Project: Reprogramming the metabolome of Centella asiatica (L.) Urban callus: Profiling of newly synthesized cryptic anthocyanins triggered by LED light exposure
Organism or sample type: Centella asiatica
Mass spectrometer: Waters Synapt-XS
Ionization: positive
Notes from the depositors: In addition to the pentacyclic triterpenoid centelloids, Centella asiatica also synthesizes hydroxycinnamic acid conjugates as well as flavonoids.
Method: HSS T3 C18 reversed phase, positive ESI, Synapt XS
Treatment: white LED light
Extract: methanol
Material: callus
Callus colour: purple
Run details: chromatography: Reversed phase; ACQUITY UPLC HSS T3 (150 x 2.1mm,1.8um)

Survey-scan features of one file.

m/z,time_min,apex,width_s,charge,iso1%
207.148,14.67,2.2e2,2,-,-
170.113,14.67,2.5e2,10,-,-
342.130,14.68,3.0e2,3,-,-
281.271,14.68,2.5e2,6,-,-
280.259,14.68,3.5e2,1,-,-
297.270,14.69,3.1e2,6,-,-
170.111,14.69,2.1e2,1,-,-
709.542,14.69,3.9e2,4,-,-
311.249,14.69,2.8e2,2,-,-
271.251,14.69,2.0e2,2,-,-
293.237,14.70,3.4e2,1,-,-
496.384,14.70,2.4e2,3,-,-
334.242,14.70,2.4e2,3,-,-
283.291,14.70,2.2e2,2,-,-
454.335,14.70,4.9e2,1,1,26
319.254,14.71,3.8e2,8,-,-
242.309,14.71,2.5e2,4,-,-
267.193,14.71,2.3e2,4,-,-
242.304,14.71,3.1e2,2,-,-
704.593,14.71,2.0e2,6,-,-
709.554,14.72,3.4e2,2,-,-
382.292,14.73,3.3e2,2,-,-
217.121,14.73,2.1e2,1,-,-
158.111,14.73,2.0e2,11,-,-
404.339,14.73,2.0e2,3,-,-
426.324,14.73,5.2e2,1,-,-
360.278,14.73,2.1e2,5,-,-
470.352,14.74,4.1e2,3,-,-
280.120,14.74,2.7e2,3,-,-
514.383,14.74,2.2e2,2,-,-
492.401,14.74,2.1e2,2,-,-
229.163,14.74,3.9e2,13,-,-
360.292,14.74,2.1e2,4,-,-
206.159,14.74,2.6e2,8,-,-
448.370,14.74,2.1e2,2,-,-
342.135,14.76,4.5e2,13,-,-
576.561,14.76,3.7e2,11,1,36
170.113,14.77,2.9e2,4,-,-
230.162,14.77,3.1e2,18,-,-
319.251,14.77,2.5e2,3,-,-
281.276,14.77,2.4e2,2,-,-
480.352,14.78,2.6e2,2,1,38
225.157,14.78,2.4e2,7,-,-
242.306,14.78,2.0e2,2,-,-
301.101,14.79,2.9e2,14,-,-
207.144,14.79,2.6e2,14,-,-
337.262,14.79,2.2e2,4,-,-
229.163,14.80,4.1e2,6,-,-
335.253,14.81,2.5e2,2,-,-
704.581,14.81,2.2e2,8,-,-
276.224,14.82,2.2e2,2,-,-
280.123,14.82,3.3e2,21,-,-
242.309,14.82,2.3e2,4,-,-
276.220,14.82,2.4e2,2,-,-
709.554,14.83,4.0e2,6,1,53
687.572,14.83,2.0e2,4,-,-
360.277,14.84,2.1e2,6,-,-
319.255,14.84,2.8e2,3,-,-
297.275,14.85,2.8e2,4,-,-
224.151,14.85,2.3e2,3,-,-
710.563,14.85,2.3e2,5,-,-
283.287,14.85,2.6e2,4,-,-
355.321,14.87,3.3e2,6,-,-
301.098,14.87,2.1e2,1,-,-
539.371,14.87,3.9e2,2,-,-
242.306,14.87,2.8e2,5,-,-
319.249,14.87,2.5e2,3,-,-
342.134,14.88,4.1e2,4,-,-
207.141,14.88,2.2e2,2,-,-
199.197,14.88,2.3e2,7,-,-
709.555,14.89,3.8e2,1,1,49
518.370,14.90,6.5e2,4,1,36
281.273,14.90,2.9e2,9,-,-
217.129,14.90,2.4e2,2,-,-
519.372,14.90,2.3e2,2,-,-
207.144,14.92,2.4e2,3,-,-
301.096,14.92,2.3e2,2,-,-
709.530,14.93,3.6e2,2,1,61
704.582,14.93,2.4e2,3,-,-
224.149,14.93,2.2e2,4,-,-
360.275,14.93,2.2e2,2,-,-
242.305,14.94,2.6e2,2,-,-
279.187,14.94,2.1e2,3,-,-
319.254,14.95,3.0e2,11,-,-
319.247,14.95,3.0e2,4,-,-
301.101,14.96,2.7e2,5,-,-
339.220,14.96,2.6e2,3,-,-
363.256,14.96,2.5e2,3,-,-
199.199,14.96,2.2e2,2,-,-
225.155,14.96,2.8e2,5,-,-
224.153,14.96,2.1e2,3,-,-
342.133,14.97,4.0e2,12,-,-
523.398,14.97,3.2e2,2,-,-
297.269,14.97,2.8e2,6,-,-
710.549,14.97,2.5e2,4,1,46
496.395,14.97,4.2e2,2,-,-
262.168,14.97,3.2e2,2,-,-
576.563,14.98,3.8e2,3,-,-
269.230,14.98,2.9e2,2,-,-
544.381,14.98,2.1e2,2,-,-
523.405,14.98,2.7e2,3,-,-
301.100,14.99,3.0e2,2,-,-
576.571,14.99,3.0e2,1,-,-
576.546,15.00,3.0e2,2,-,-
577.566,15.00,2.1e2,4,-,-
313.262,15.00,5.4e2,3,-,-
313.266,15.02,5.4e2,2,-,-
242.306,15.02,3.4e2,3,-,-
731.511,15.02,2.2e2,2,-,-
317.233,15.03,3.1e2,3,-,-
355.316,15.03,2.7e2,2,-,-
224.148,15.03,2.4e2,8,-,-
355.322,15.03,2.3e2,5,-,-
335.255,15.03,2.0e2,4,-,-
301.101,15.04,2.6e2,3,-,-
357.301,15.04,2.2e2,2,-,-
230.162,15.05,3.4e2,6,-,-
335.246,15.05,2.1e2,8,-,-
365.170,15.05,2.1e2,1,-,-
207.144,15.05,2.5e2,8,-,-
382.334,15.06,5.2e2,2,1,33
382.328,15.06,5.7e2,2,1,30
360.342,15.06,2.6e2,3,-,-
687.563,15.06,2.1e2,4,-,-
226.119,15.06,2.0e2,1,-,-
248.194,15.07,6.5e2,2,-,-
170.112,15.07,2.9e2,22,-,-
710.530,15.08,2.1e2,2,-,-
174.144,15.09,3.8e2,31,-,-
709.562,15.09,4.4e2,2,-,-
342.131,15.09,4.0e2,1,-,-
281.276,15.09,2.1e2,2,-,-
229.162,15.11,4.7e2,21,-,-
355.251,15.11,4.5e2,3,-,-
396.285,15.11,3.1e2,3,-,-
217.128,15.11,3.0e2,3,-,-
514.420,15.11,4.1e2,2,1,36
404.376,15.11,3.8e2,2,1,30
448.403,15.11,3.0e2,3,1,28
704.587,15.12,2.7e2,9,-,-
492.439,15.12,2.6e2,2,-,-
242.307,15.13,3.9e2,11,-,-
281.272,15.13,2.5e2,6,-,-
699.978,15.13,2.0e2,2,2,85
731.518,15.13,2.0e2,6,-,-
158.109,15.14,2.1e2,2,-,-
678.472,15.14,2.1e2,4,2,58
656.451,15.15,4.1e2,2,2,42
710.543,15.15,2.8e2,11,-,-
658.431,15.15,2.6e2,2,2,69
658.406,15.15,2.0e2,2,-,-
546.357,15.15,2.0e2,1,-,-
656.440,15.15,3.5e2,3,2,49
230.164,15.15,3.3e2,6,-,-
653.466,15.15,3.0e2,2,1,45
368.265,15.15,3.0e2,3,-,-
548.345,15.15,2.6e2,1,-,-
633.925,15.16,6.8e2,2,1,32
631.447,15.16,4.1e2,3,2,105
636.901,15.16,3.2e2,2,2,45
636.405,15.16,4.0e2,2,2,64
522.402,15.16,4.0e2,4,-,-
319.258,15.16,2.2e2,2,-,-
609.438,15.17,6.7e2,2,2,84
614.393,15.17,5.1e2,3,2,62
634.430,15.17,5.1e2,3,1,18
230.160,15.17,4.0e2,3,-,-
568.898,15.17,2.2e2,2,-,-
587.423,15.17,6.2e2,3,2,60
592.377,15.17,5.5e2,3,1,34
614.404,15.17,4.6e2,2,2,70
612.917,15.17,3.0e2,3,2,42
592.896,15.17,3.0e2,3,-,-
709.544,15.18,5.6e2,14,-,-
570.865,15.18,4.0e2,3,-,-
342.135,15.18,3.4e2,4,-,-
565.406,15.18,6.9e2,3,2,74
592.404,15.18,3.5e2,2,-,-
633.922,15.18,2.8e2,1,-,-
548.351,15.19,6.5e2,3,2,69
346.284,15.19,2.4e2,1,1,29
557.387,15.19,2.2e2,2,-,-
342.129,15.19,3.7e2,2,-,-
521.884,15.19,3.0e2,3,-,-
360.278,15.19,2.9e2,3,-,-
546.883,15.19,2.7e2,2,-,-
534.881,15.19,2.5e2,1,-,-
556.893,15.19,2.2e2,3,-,-
521.375,15.19,6.4e2,2,-,-
1024.716,15.19,2.0e2,2,-,-
526.330,15.20,6.8e2,2,2,62
522.396,15.20,3.2e2,2,-,-
1024.732,15.20,2.0e2,2,1,50
504.320,15.20,6.1e2,3,2,58
217.128,15.20,3.2e2,2,-,-
980.679,15.20,2.9e2,3,-,-
224.149,15.20,2.1e2,2,-,-
537.359,15.20,2.0e2,3,-,-
709.541,15.21,5.0e2,3,-,-
521.876,15.21,3.7e2,2,-,-
319.253,15.21,2.4e2,5,-,-
985.656,15.21,2.2e2,1,1,85
504.313,15.21,4.6e2,3,1,18
980.698,15.21,3.0e2,3,-,-
985.629,15.21,2.5e2,2,-,-
936.645,15.21,2.8e2,3,1,74
499.865,15.21,2.7e2,2,-,-
499.358,15.21,2.6e2,2,-,-
731.527,15.21,2.4e2,3,-,-
710.525,15.21,2.2e2,2,-,-
225.158,15.22,2.9e2,4,-,-
280.119,15.22,2.6e2,2,-,-
897.612,15.22,2.6e2,3,1,62
941.608,15.22,2.6e2,2,1,72
897.583,15.22,3.1e2,3,1,50
892.629,15.22,2.9e2,3,1,64
897.567,15.22,2.8e2,2,-,-
383.238,15.22,2.4e2,2,-,-
848.593,15.22,3.9e2,2,1,51
892.611,15.22,3.0e2,2,-,-
853.573,15.22,2.6e2,2,1,46
805.564,15.22,2.3e2,3,-,-
804.583,15.23,2.8e2,3,-,-
853.537,15.23,2.5e2,3,1,63
174.146,15.23,3.7e2,2,-,-
804.550,15.24,3.8e2,3,-,-
760.533,15.24,3.7e2,4,-,-
343.199,15.24,3.6e2,1,-,-
853.550,15.24,2.9e2,3,-,-
804.561,15.24,3.3e2,3,-,-
760.550,15.24,3.2e2,2,1,72
810.517,15.24,2.2e2,2,-,-
709.542,15.24,6.5e2,3,-,-
809.519,15.24,3.5e2,3,1,61
280.123,15.24,2.7e2,4,-,-
704.581,15.24,2.3e2,3,-,-
716.500,15.25,3.0e2,4,1,49
722.465,15.25,2.1e2,2,1,45
633.389,15.25,2.8e2,1,1,34
677.427,15.26,3.8e2,3,-,-
342.127,15.26,3.5e2,3,-,-
672.471,15.26,3.4e2,3,1,56
710.551,15.26,3.0e2,6,1,47
190.069,15.26,2.6e2,2,-,-
545.334,15.26,2.9e2,3,-,-
628.439,15.26,2.7e2,1,-,-
677.444,15.26,2.5e2,2,-,-
765.477,15.26,2.4e2,1,-,-
501.310,15.26,2.2e2,3,-,-
710.527,15.26,3.0e2,2,-,-
589.371,15.26,2.7e2,2,1,49
687.539,15.26,2.0e2,2,1,52
633.400,15.27,2.3e2,1,-,-
360.277,15.27,2.1e2,2,-,-
242.304,15.27,3.6e2,2,-,-
225.153,15.27,3.1e2,5,-,-
704.594,15.28,2.6e2,4,-,-
731.522,15.28,2.5e2,4,-,-
267.290,15.28,2.4e2,5,-,-
710.539,15.28,3.1e2,1,-,-
709.554,15.29,6.2e2,3,-,-
297.267,15.29,4.6e2,6,-,-
230.160,15.29,3.0e2,5,-,-
319.256,15.29,3.0e2,1,-,-
279.257,15.29,2.2e2,3,-,-
281.276,15.29,2.0e2,2,-,-
230.166,15.30,2.6e2,2,-,-
687.557,15.31,2.3e2,4,1,47
201.213,15.31,2.2e2,1,-,-
301.164,15.32,3.3e2,2,-,-
319.256,15.32,2.5e2,5,-,-
389.228,15.32,2.8e2,2,-,-
577.566,15.32,2.2e2,10,-,-
342.133,15.32,4.2e2,9,-,-
283.283,15.32,2.6e2,2,-,-
280.120,15.33,2.9e2,3,-,-
704.578,15.33,2.8e2,3,-,-
324.318,15.33,2.3e2,2,-,-
269.284,15.34,2.0e2,1,-,-
209.122,15.34,2.5e2,2,-,-
343.136,15.34,2.1e2,3,-,-
228.251,15.34,4.4e2,3,-,-
224.148,15.35,2.2e2,8,-,-
301.101,15.35,3.3e2,18,-,-
301.165,15.35,2.1e2,4,-,-
230.163,15.35,3.0e2,8,-,-
207.144,15.35,3.0e2,18,-,-
709.545,15.37,6.8e2,5,-,-
319.251,15.37,2.4e2,9,-,-
577.578,15.37,2.0e2,4,-,-
297.270,15.37,2.5e2,4,-,-
704.594,15.37,2.5e2,3,-,-
342.138,15.38,3.6e2,2,-,-
710.554,15.38,3.5e2,3,1,28
731.537,15.39,2.4e2,5,-,-
281.274,15.39,2.1e2,1,-,-
217.127,15.39,3.2e2,9,-,-
360.276,15.39,2.7e2,13,-,-
709.548,15.40,6.1e2,3,-,-
230.160,15.40,3.5e2,2,-,-
704.576,15.40,3.0e2,3,-,-
576.561,15.40,5.0e2,27,-,-
415.343,15.40,2.3e2,2,-,-
280.124,15.40,3.0e2,4,-,-
267.291,15.40,2.3e2,9,-,-
371.312,15.41,2.3e2,3,-,-
280.184,15.42,2.1e2,5,-,-
342.132,15.42,3.8e2,7,-,-
557.361,15.42,3.8e2,1,-,-
704.585,15.42,3.0e2,7,-,-
710.540,15.42,3.6e2,3,-,-
709.540,15.44,6.1e2,3,-,-
280.125,15.44,2.6e2,1,-,-
731.528,15.44,2.3e2,3,-,-
383.255,15.45,4.0e2,4,-,-
199.198,15.45,2.7e2,16,-,-
576.549,15.46,4.3e2,2,-,-
174.144,15.47,3.7e2,14,-,-
687.561,15.47,2.6e2,5,-,-
267.293,15.47,2.6e2,2,-,-
301.102,15.48,3.2e2,16,-,-
217.125,15.48,3.1e2,10,-,-
327.281,15.48,6.5e2,3,-,-
731.515,15.48,2.8e2,3,-,-
299.286,15.48,2.4e2,3,-,-
355.319,15.48,2.4e2,12,-,-
710.538,15.49,2.4e2,3,1,45
371.313,15.50,3.7e2,3,-,-
230.161,15.50,3.4e2,5,-,-
704.596,15.51,2.2e2,3,-,-
710.563,15.51,2.2e2,3,1,50
576.559,15.51,5.1e2,6,-,-
342.134,15.51,4.3e2,7,-,-
283.289,15.51,2.4e2,9,-,-
415.341,15.52,2.2e2,1,-,-
731.541,15.52,2.5e2,3,-,-
228.253,15.53,2.4e2,3,-,-
498.388,15.54,3.5e2,2,1,23
454.353,15.54,3.2e2,2,-,-
410.333,15.56,2.5e2,2,-,-
390.336,15.56,2.2e2,1,-,-
297.271,15.56,2.1e2,3,-,-
207.143,15.56,3.3e2,10,-,-
174.144,15.56,4.7e2,9,-,-
280.124,15.56,3.2e2,5,-,-
710.572,15.56,2.4e2,2,-,-
254.271,15.57,3.1e2,3,-,-
576.551,15.58,3.9e2,3,-,-
634.519,15.58,2.2e2,1,-,-
370.329,15.59,2.3e2,4,-,-
281.275,15.59,2.1e2,5,-,-
217.129,15.59,2.5e2,4,-,-
360.284,15.59,2.4e2,3,-,-
229.162,15.60,5.7e2,31,-,-
590.486,15.60,3.3e2,3,1,37
230.162,15.61,4.1e2,6,-,-
231.147,15.61,2.8e2,4,-,-
508.375,15.61,2.7e2,3,-,-
280.127,15.61,2.6e2,1,-,-
595.434,15.61,2.5e2,3,-,-
551.417,15.61,3.3e2,3,1,33
458.393,15.61,3.1e2,2,-,-
502.420,15.61,4.0e2,3,1,50
551.406,15.61,3.5e2,2,1,41
420.317,15.61,3.4e2,2,-,-
458.387,15.61,3.3e2,3,-,-
634.518,15.61,2.5e2,1,-,-
687.555,15.61,2.4e2,8,1,58
709.542,15.62,6.6e2,9,-,-
546.448,15.62,3.8e2,3,-,-
704.588,15.62,2.6e2,6,-,-
414.361,15.62,2.5e2,3,-,-
710.558,15.63,2.7e2,3,1,48
326.192,15.63,2.0e2,2,-,-
242.305,15.63,5.0e2,8,-,-
225.152,15.64,3.1e2,2,-,-
360.277,15.66,2.2e2,3,-,-
199.199,15.66,2.6e2,8,-,-
342.133,15.67,3.9e2,6,-,-
167.108,15.67,2.0e2,3,-,-
225.156,15.67,3.2e2,5,-,-
209.124,15.67,2.1e2,5,-,-
355.321,15.68,2.5e2,10,-,-
340.322,15.69,2.2e2,2,-,-
687.570,15.69,2.2e2,2,-,-
301.098,15.69,2.1e2,3,-,-
709.544,15.71,7.0e2,2,-,-
425.251,15.71,6.7e2,2,1,18
425.263,15.71,5.8e2,1,1,27
207.143,15.71,3.2e2,8,-,-
466.283,15.71,2.2e2,2,-,-
281.271,15.71,2.7e2,5,-,-
403.269,15.71,2.4e2,2,-,-
170.112,15.72,4.4e2,11,-,-
710.556,15.72,3.4e2,3,-,-
311.337,15.72,2.8e2,2,-,-
230.161,15.73,4.2e2,11,-,-
199.197,15.73,3.0e2,2,-,-
340.311,15.73,2.4e2,3,-,-
280.190,15.73,2.1e2,4,-,-
